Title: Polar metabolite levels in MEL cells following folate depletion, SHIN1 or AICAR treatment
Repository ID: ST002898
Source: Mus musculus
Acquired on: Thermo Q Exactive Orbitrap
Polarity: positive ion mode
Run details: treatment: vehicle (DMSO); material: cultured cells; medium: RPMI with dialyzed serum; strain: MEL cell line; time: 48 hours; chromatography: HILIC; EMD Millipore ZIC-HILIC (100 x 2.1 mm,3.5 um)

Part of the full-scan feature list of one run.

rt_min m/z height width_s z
0.85 144.982 2.7e5 12 -
1.62 775.547 5.2e5 6 -
1.63 387.290 5.7e5 7 1
1.63 337.274 4.0e5 7 1
1.65 810.529 1.9e6 10 1
1.65 834.531 1.4e6 9 1
1.65 625.520 1.3e6 12 1
1.65 603.536 1.3e6 14 1
1.65 884.544 1.3e6 7 -
1.65 812.547 1.3e6 12 1
1.65 311.258 1.0e6 6 1
1.65 313.274 1.0e6 8 1
1.65 629.551 1.0e6 13 1
1.65 887.565 9.7e5 13 1
1.65 808.513 9.6e5 12 -
1.65 928.592 9.1e5 10 1
1.65 880.588 8.9e5 12 1
1.65 749.530 8.2e5 6 -
1.65 651.535 8.0e5 9 -
1.65 814.560 6.1e5 7 -
1.65 653.551 6.1e5 9 -
1.65 878.574 6.1e5 10 -
1.65 821.533 5.6e5 6 -
1.65 862.558 5.5e5 6 -
1.65 100.266 4.5e5 6 -
1.65 639.496 3.9e5 4 -
1.65 926.576 3.4e5 6 -
1.65 285.243 2.9e5 5 -
1.65 523.413 4.3e5 7 1
1.67 627.535 1.9e6 12 1
1.67 762.530 1.8e6 12 1
1.67 902.575 1.7e6 10 1
1.67 788.545 1.5e6 13 1
1.67 734.499 1.4e6 10 -
1.67 84.283 1.4e6 6 -
1.67 786.525 1.3e6 13 -
1.67 680.480 1.3e6 10 -
1.67 429.373 1.2e6 10 1
1.67 538.520 1.1e6 9 -
1.67 748.524 1.0e6 9 -
1.67 906.606 1.0e6 14 1
1.67 930.607 9.6e5 9 1
1.67 784.513 9.5e5 14 -
1.67 611.465 8.4e5 9 -
1.67 761.517 7.4e5 10 -
1.67 548.394 7.3e5 10 3
1.67 539.524 6.7e5 7 1
1.67 601.520 6.4e5 9 -
1.67 563.069 6.2e5 6 -
1.67 567.439 6.2e5 7 -
1.67 637.306 6.2e5 9 -
1.67 641.303 6.1e5 7 -
1.67 575.504 6.0e5 7 -
1.67 610.541 5.6e5 10 -
1.67 864.571 5.5e5 10 -
1.67 584.525 5.5e5 10 -
1.67 655.490 5.4e5 6 -
1.67 882.603 5.3e5 9 -
1.67 628.195 5.3e5 9 -
1.67 605.551 4.5e5 12 -
1.67 876.561 4.3e5 7 -
1.67 613.559 4.2e5 6 -
1.67 150.027 4.1e5 4 -
1.67 520.510 4.0e5 9 1
1.67 638.573 4.0e5 7 -
1.67 98.374 3.7e5 6 -
1.67 816.577 3.5e5 12 -
1.67 913.582 3.4e5 6 -
1.67 549.488 3.3e5 9 -
1.67 536.505 3.2e5 6 1
1.67 512.868 3.1e5 7 -
1.67 553.521 2.6e5 6 -
1.67 530.839 2.2e5 4 -
1.70 663.454 1.9e6 9 1
1.70 703.510 1.9e6 14 -
1.70 592.419 1.2e6 9 3
1.70 84.507 1.1e6 19 -
1.70 684.203 9.5e5 9 -
1.70 607.096 9.0e5 12 -
1.70 726.023 8.2e5 10 -
1.70 854.571 7.5e5 10 -
1.70 577.745 7.3e5 9 3
1.70 689.994 7.1e5 6 -
1.70 792.062 6.7e5 9 -
1.70 636.446 5.9e5 6 -
1.70 667.479 5.9e5 9 -
1.70 539.050 5.5e5 5 1
1.70 756.033 3.6e5 6 -
1.70 879.613 3.5e5 6 2
1.70 524.709 3.3e5 11 3
1.70 620.597 3.3e5 6 -
1.70 463.379 3.2e5 6 1
1.70 504.702 3.2e5 9 -
1.70 519.378 3.2e5 12 3
1.70 496.421 3.1e5 9 -
1.70 319.284 3.0e5 13 -
1.70 509.699 2.9e5 9 -
1.70 536.166 3.7e5 12 -
1.72 750.541 1.7e6 27 1
1.72 830.571 1.6e6 13 1
1.72 742.537 1.6e6 20 1
1.72 724.528 1.6e6 26 -
1.72 760.512 1.4e6 27 -
1.72 681.492 1.3e6 9 2
1.72 856.584 1.0e6 12 1
1.72 610.184 9.9e5 10 -
1.72 722.510 9.8e5 17 -
1.72 747.536 9.0e5 11 -
1.72 612.556 8.5e5 12 -
1.72 770.049 7.8e5 10 -
1.72 659.984 7.8e5 7 -
1.72 646.615 7.7e5 16 -
1.72 821.624 7.5e5 16 -
1.72 704.009 7.3e5 9 -
1.72 533.719 7.1e5 11 3
1.72 785.514 7.1e5 14 -
1.72 651.121 6.9e5 7 -
1.72 787.531 6.3e5 10 -
1.72 889.579 6.0e5 9 -
1.72 758.029 5.7e5 9 -
1.72 798.564 4.8e5 10 -
1.72 666.132 4.7e5 6 -
1.72 82.731 4.6e5 6 -
1.72 735.500 4.6e5 16 1
1.72 753.563 4.4e5 6 -
1.72 84.731 4.3e5 6 -
1.72 702.213 4.2e5 7 -
1.72 697.453 3.9e5 6 -
1.72 824.580 3.7e5 6 -
1.72 366.373 3.5e5 11 -
1.72 537.167 3.1e5 7 1
1.72 452.395 2.9e5 10 -
1.72 779.577 2.8e5 6 -
1.72 480.349 2.6e5 4 -
1.72 254.211 2.3e5 4 -
1.74 769.553 1.9e6 16 -
1.74 690.543 1.8e6 24 -
1.74 770.568 1.8e6 22 1
1.74 738.508 1.8e6 17 1
1.74 460.294 1.8e6 10 -
1.74 792.553 1.6e6 13 1
1.74 690.506 1.5e6 17 -
1.74 778.539 1.5e6 13 1
1.74 774.563 1.5e6 14 -
1.74 436.400 1.4e6 17 -
1.74 725.527 1.2e6 17 -
1.74 87.176 1.2e6 20 -
1.74 802.595 1.2e6 14 1
1.74 81.170 1.2e6 16 -
1.74 369.352 1.1e6 22 -
1.74 804.611 1.1e6 14 -
1.74 78.280 1.0e6 16 -
1.74 504.321 9.9e5 11 1
1.74 244.191 9.1e5 14 -
1.74 818.606 8.9e5 20 1
1.74 468.390 8.8e5 12 -
1.74 677.495 8.6e5 16 -
1.74 689.492 8.1e5 10 -
1.74 717.527 7.8e5 20 -
1.74 752.521 7.8e5 19 1
1.74 860.615 7.7e5 11 1
1.74 637.469 7.6e5 9 -
1.74 814.075 7.4e5 7 -
1.74 711.505 7.4e5 9 -
1.74 732.486 7.1e5 23 1
1.74 615.456 6.9e5 10 -
1.74 343.321 6.7e5 13 -
1.74 800.579 6.6e5 19 -
1.74 519.044 6.2e5 9 -
1.74 89.842 6.1e5 13 -
1.74 746.534 6.0e5 7 -
1.74 772.548 5.9e5 6 -
1.74 685.204 5.8e5 10 -
1.74 81.169 5.6e5 17 -
1.74 87.287 5.6e5 16 -
1.74 84.061 5.5e5 13 -
1.74 370.355 5.1e5 11 -
1.74 488.326 5.1e5 7 1
1.74 799.563 5.0e5 9 -
1.74 436.342 4.6e5 9 -
1.74 78.279 4.4e5 23 -
1.74 371.102 4.3e5 11 1
1.74 89.618 4.3e5 9 -
1.74 593.443 4.1e5 6 -
1.74 92.508 4.0e5 6 -
1.74 820.584 4.0e5 10 -
1.74 89.954 3.9e5 6 -
1.74 532.353 3.9e5 7 -
1.74 85.842 3.6e5 7 -
1.74 463.131 3.6e5 6 -
1.74 495.024 3.2e5 7 -
1.74 334.332 3.2e5 9 -
1.74 367.319 3.0e5 4 -
1.74 321.315 2.8e5 7 -
1.74 82.950 2.8e5 9 -
1.75 512.417 5.7e5 13 1
1.75 360.347 3.5e5 13 -
1.75 504.368 2.9e5 12 -
1.77 379.252 1.3e6 11 -
1.77 748.548 1.3e6 14 -
